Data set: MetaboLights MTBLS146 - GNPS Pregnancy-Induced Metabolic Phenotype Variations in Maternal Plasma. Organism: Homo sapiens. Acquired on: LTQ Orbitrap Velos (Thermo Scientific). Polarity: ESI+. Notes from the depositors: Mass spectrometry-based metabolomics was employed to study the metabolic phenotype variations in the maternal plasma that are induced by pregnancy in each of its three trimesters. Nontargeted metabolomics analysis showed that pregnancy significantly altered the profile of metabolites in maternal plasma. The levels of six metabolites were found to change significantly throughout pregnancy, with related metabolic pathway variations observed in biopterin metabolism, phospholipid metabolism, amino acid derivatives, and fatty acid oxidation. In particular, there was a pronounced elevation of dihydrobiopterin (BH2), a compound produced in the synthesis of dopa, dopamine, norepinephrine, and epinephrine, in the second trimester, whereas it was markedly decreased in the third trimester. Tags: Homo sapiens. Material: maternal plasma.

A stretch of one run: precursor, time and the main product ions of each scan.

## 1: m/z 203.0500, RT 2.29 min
Dominant [above 50% of base peak]: 158.0689, 185.0547
Intermediate [10-50%]: 100.0685, 116.1154, 133.1284, 142.9856, 159.1173, 172.1743, 175.0867, 186.1586
Minor [below 10%]: 132.0154, 135.1174, 147.0462, 150.1503, 157.1068, 161.0769

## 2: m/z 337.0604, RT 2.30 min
Dominant [above 50% of base peak]: 203.1240, 204.0365, 217.0842, 247.1047, 279.1619
Intermediate [10-50%]: 175.1138, 221.1183, 233.1021, 293.1583
Minor [below 10%]: 132.0600, 138.1034, 146.0759, 160.0835, 178.0547, 213.1127, 235.1128, 275.1292, 277.0869, 291.0984, 319.1165

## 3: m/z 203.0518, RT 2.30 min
Dominant [above 50% of base peak]: 100.1147, 158.1610, 172.1445, 185.0837
Intermediate [10-50%]: 126.1575, 142.9768, 160.0542, 161.1282, 175.0685
Minor [below 10%]: 83.0974, 90.1171, 101.0093, 114.1238, 115.0537, 118.0100, 127.0283, 129.1130, 147.0827, 159.0449, 186.1613, 186.8628

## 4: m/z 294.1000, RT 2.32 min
Dominant [above 50% of base peak]: 160.0843, 161.0570
Intermediate [10-50%]: 132.0981
Minor [below 10%]: 133.0925, 247.1392, 248.2056

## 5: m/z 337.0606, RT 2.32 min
Dominant [above 50% of base peak]: 203.1024, 204.0148, 217.1031, 247.1166, 279.1350
Intermediate [10-50%]: 175.0909, 221.1129, 233.0913, 291.1278, 293.1564
Minor [below 10%]: 132.0417, 138.1004, 146.0531, 160.0748, 178.0481, 189.0967, 213.1294, 235.1015, 275.1429

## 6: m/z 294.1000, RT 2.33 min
Dominant [above 50% of base peak]: 160.0840, 161.0836
Intermediate [10-50%]: 132.0867, 133.1006, 248.1288
Minor [below 10%]: 247.1501

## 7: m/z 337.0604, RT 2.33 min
Dominant [above 50% of base peak]: 203.0751, 204.0096, 217.0688, 247.1155, 279.0904
Intermediate [10-50%]: 175.0861, 221.0594, 233.0758, 293.1322
Minor [below 10%]: 132.0174, 138.1035, 145.9977, 160.0833, 178.0369, 205.0765, 213.0952, 235.0872, 275.1065, 277.1474, 278.1482, 279.7491, 291.1084, 319.2300

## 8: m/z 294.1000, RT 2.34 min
Dominant [above 50% of base peak]: 160.0528, 161.0564
Intermediate [10-50%]: 132.1223, 248.1478
Minor [below 10%]: 133.1074, 247.1519

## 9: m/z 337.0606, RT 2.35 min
Dominant [above 50% of base peak]: 203.1155, 204.0211, 217.0707, 247.1192, 279.1456
Intermediate [10-50%]: 175.0721, 221.0936, 233.0666, 291.1043, 293.1483
Minor [below 10%]: 132.0429, 138.1169, 146.0609, 160.1084, 178.0141, 213.0930, 235.1172, 275.1144, 277.1371, 278.1396, 319.1643

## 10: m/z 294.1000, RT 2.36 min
Dominant [above 50% of base peak]: 160.1189, 161.0835
Intermediate [10-50%]: 132.0990, 133.1236, 248.2047
Minor [below 10%]: 247.2071

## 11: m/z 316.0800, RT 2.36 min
Dominant [above 50% of base peak]: 239.1695
Intermediate [10-50%]: 138.1839, 154.1440, 156.1381, 195.1500, 211.1320, 225.1679, 253.1962, 256.2564, 271.1512
Minor [below 10%]: 163.1807, 166.1960, 168.1379, 183.0940, 199.1288, 207.1840, 212.1241, 213.1777, 240.1559, 255.1854, 258.1528, 297.1505

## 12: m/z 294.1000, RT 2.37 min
Dominant [above 50% of base peak]: 160.0607, 161.0409
Intermediate [10-50%]: 132.1011, 248.1237
Minor [below 10%]: 133.1037, 247.1277

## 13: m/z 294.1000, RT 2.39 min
Dominant [above 50% of base peak]: 160.0518, 161.0381
Intermediate [10-50%]: 132.0800, 248.1338
Minor [below 10%]: 133.0599, 247.1326

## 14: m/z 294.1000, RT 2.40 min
Dominant [above 50% of base peak]: 160.0996, 161.0991
Intermediate [10-50%]: 132.1221, 248.1724
Minor [below 10%]: 133.1067, 247.1878

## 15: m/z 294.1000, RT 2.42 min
Dominant [above 50% of base peak]: 160.0905, 161.0808
Intermediate [10-50%]: 132.0973, 248.1503
Minor [below 10%]: 133.0960, 247.1555

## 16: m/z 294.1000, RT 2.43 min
Dominant [above 50% of base peak]: 160.0997, 161.0887
Intermediate [10-50%]: 132.1285, 133.1142, 248.1458
Minor [below 10%]: 247.1801

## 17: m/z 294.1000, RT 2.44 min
Dominant [above 50% of base peak]: 160.0653, 161.0509
Intermediate [10-50%]: 132.0831
Minor [below 10%]: 133.0865, 247.1404, 248.1228

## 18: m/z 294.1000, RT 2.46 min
Dominant [above 50% of base peak]: 160.1197, 161.0719
Intermediate [10-50%]: 132.0874, 248.1496
Minor [below 10%]: 133.0981, 247.1385

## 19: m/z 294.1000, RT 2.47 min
Dominant [above 50% of base peak]: 160.0878, 161.0749
Intermediate [10-50%]: 132.1127, 133.1172, 248.1669
Minor [below 10%]: 247.2000

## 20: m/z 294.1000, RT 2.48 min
Dominant [above 50% of base peak]: 160.1326, 161.0685
Intermediate [10-50%]: 132.1271
Minor [below 10%]: 133.1277, 247.1395, 248.1641

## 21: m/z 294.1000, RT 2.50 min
Dominant [above 50% of base peak]: 160.0495, 161.0374
Intermediate [10-50%]: 132.0649
Minor [below 10%]: 133.0827, 247.1093, 248.1185

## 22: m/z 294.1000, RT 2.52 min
Dominant [above 50% of base peak]: 160.0683, 161.0642
Intermediate [10-50%]: 132.0807, 248.1331
Minor [below 10%]: 133.0975, 247.1483

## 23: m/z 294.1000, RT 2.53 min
Dominant [above 50% of base peak]: 160.0916, 161.0658
Intermediate [10-50%]: 132.0772, 133.0964, 248.1216
Minor [below 10%]: 247.1311

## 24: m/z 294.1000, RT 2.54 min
Dominant [above 50% of base peak]: 160.1038, 161.0864
Intermediate [10-50%]: 132.1094
Minor [below 10%]: 133.1073, 247.1272, 248.1214

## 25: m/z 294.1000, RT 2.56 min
Dominant [above 50% of base peak]: 160.1213, 161.0697
Intermediate [10-50%]: 132.1252, 248.1202
Minor [below 10%]: 133.1152, 247.1501

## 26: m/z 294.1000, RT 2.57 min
Dominant [above 50% of base peak]: 160.1460, 161.0955
Intermediate [10-50%]: 132.1479, 248.1712
Minor [below 10%]: 133.1279, 247.1673

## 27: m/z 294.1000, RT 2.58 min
Dominant [above 50% of base peak]: 160.0694, 161.0568
Intermediate [10-50%]: 132.0837, 133.0828, 248.1220
Minor [below 10%]: 247.1350

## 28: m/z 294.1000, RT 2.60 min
Dominant [above 50% of base peak]: 160.0905, 161.0694
Intermediate [10-50%]: 132.0953, 133.0699, 248.1171
Minor [below 10%]: 247.1238

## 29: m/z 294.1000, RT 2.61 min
Dominant [above 50% of base peak]: 160.0945, 161.0946
Intermediate [10-50%]: 132.1128, 248.1708
Minor [below 10%]: 133.1197, 247.1606

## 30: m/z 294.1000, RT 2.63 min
Dominant [above 50% of base peak]: 160.0466, 161.0421
Intermediate [10-50%]: 132.0759, 248.0749
Minor [below 10%]: 133.0397, 247.0920
